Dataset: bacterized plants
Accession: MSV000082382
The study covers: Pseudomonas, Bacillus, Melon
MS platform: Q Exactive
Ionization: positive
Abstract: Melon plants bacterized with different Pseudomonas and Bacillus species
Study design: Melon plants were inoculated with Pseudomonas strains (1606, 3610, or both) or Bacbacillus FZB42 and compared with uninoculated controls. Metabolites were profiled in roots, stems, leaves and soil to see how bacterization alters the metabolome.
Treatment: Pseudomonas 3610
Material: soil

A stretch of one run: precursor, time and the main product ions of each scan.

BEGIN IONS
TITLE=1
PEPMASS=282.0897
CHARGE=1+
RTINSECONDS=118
93.0527 2
108.0444 16
109.0478 11
124.0871 24
125.0905 27
135.0662 2
158.0067 22
159.0104 18
191.0802 5
205.0460 3
206.0393 50
207.0427 42
214.1166 6
282.0904 100
END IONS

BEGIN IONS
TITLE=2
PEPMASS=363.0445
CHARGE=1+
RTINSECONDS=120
79.9883 4
123.1162 4
180.0448 6
185.2383 4
208.0394 16
285.0636 5
335.0473 38
353.0597 100
363.0453 30
END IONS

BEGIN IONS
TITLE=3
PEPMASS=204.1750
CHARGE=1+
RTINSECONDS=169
134.1055 3
186.0541 6
204.1747 100
END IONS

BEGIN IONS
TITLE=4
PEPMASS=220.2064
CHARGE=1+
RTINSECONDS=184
113.0864 1
129.8234 1
202.0852 2
220.2062 100
END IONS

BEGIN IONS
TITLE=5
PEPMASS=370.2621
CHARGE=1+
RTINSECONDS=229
150.0776 100
352.2502 11
370.2623 13
END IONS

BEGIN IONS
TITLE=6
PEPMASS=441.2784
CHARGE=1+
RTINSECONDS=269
113.0214 4
351.2510 100
441.2770 95
END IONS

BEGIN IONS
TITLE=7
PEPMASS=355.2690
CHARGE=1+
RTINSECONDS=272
150.0777 100
151.0820 33
355.2692 18
END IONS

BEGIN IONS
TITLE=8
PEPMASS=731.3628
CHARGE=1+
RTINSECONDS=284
136.0618 7
178.1221 14
262.1415 2
273.1581 2
274.1409 9
291.1674 12
292.1522 9
317.1839 3
345.1794 6
363.1897 37
494.2629 2
506.3000 7
550.2891 20
731.3641 100
END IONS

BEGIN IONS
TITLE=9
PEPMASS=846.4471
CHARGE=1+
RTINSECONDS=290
107.0857 5
119.0857 100
135.0806 25
281.1392 6
415.2123 21
END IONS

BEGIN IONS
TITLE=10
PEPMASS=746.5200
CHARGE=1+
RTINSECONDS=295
86.0967 23
103.0752 11
117.0913 15
131.0704 100
136.0762 18
199.1809 16
213.1599 9
227.1758 22
235.1444 15
263.1391 23
331.2015 8
376.2219 11
588.3730 12
701.4573 10
END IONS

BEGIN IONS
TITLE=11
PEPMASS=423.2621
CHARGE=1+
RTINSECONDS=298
205.0973 3
220.1208 2
241.0499 9
247.1080 3
283.0599 3
287.1382 3
311.0549 100
339.1703 6
354.1943 9
367.1177 7
423.2644 76
END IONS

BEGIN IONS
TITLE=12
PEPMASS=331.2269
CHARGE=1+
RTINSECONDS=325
81.0700 17
93.0702 15
95.0856 16
107.0855 18
109.1011 21
121.1012 23
123.1169 27
135.1168 20
141.0547 100
163.1481 14
195.1018 23
197.1169 15
203.1064 13
275.1646 15
END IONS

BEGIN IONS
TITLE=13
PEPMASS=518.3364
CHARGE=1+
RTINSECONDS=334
81.0701 2
95.0856 2
263.0469 21
279.2319 3
319.1094 45
375.1723 100
431.2346 44
477.3359 8
487.2977 29
518.3399 10
END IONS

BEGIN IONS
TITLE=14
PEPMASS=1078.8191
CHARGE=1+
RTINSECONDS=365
101.0961 5
115.1118 64
117.0912 46
173.1537 100
175.1329 4
229.0930 4
448.3500 5
919.3503 5
1051.6696 5
END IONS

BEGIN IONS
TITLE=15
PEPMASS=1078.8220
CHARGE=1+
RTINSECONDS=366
101.0962 5
115.1118 54
117.0911 45
173.1538 100
408.3828 6
END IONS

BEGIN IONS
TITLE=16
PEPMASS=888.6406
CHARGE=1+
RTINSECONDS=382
83.0859 4
97.1012 19
125.0961 100
143.1067 45
267.1953 9
285.2057 5
END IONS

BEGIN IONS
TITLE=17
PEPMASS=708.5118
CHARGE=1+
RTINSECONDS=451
102.0078 2
185.8548 3
327.0790 12
383.1413 38
439.2039 61
495.2663 100
531.9931 3
551.3282 49
607.3908 57
663.4554 43
END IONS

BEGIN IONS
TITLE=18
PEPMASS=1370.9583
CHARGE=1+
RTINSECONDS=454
327.0778 6
383.1411 21
439.2038 53
495.2662 100
551.3288 49
607.3914 45
663.4543 69
708.5103 3
END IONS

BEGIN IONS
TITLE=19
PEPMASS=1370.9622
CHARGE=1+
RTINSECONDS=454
327.0780 7
383.1407 22
439.2035 59
495.2661 100
551.3288 51
607.3920 61
663.4551 89
708.5104 7
END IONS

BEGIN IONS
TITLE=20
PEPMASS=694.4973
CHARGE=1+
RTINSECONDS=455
327.0800 8
383.1415 23
439.2035 43
495.2664 100
551.3293 48
607.3919 50
663.4537 35
END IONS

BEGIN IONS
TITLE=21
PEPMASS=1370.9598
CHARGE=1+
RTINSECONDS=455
327.0779 5
383.1408 24
439.2039 56
495.2663 100
551.3284 50
607.3917 51
663.4543 81
708.5099 6
END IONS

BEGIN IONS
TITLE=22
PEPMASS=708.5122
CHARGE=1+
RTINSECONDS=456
327.0780 14
383.1411 32
439.2036 58
495.2662 100
551.3291 48
607.3917 51
663.4545 37
END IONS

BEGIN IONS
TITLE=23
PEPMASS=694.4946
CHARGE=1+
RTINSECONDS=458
327.0792 17
383.1415 33
439.2039 52
495.1979 4
495.2665 100
551.3287 59
607.3918 63
663.3548 3
663.4549 47
END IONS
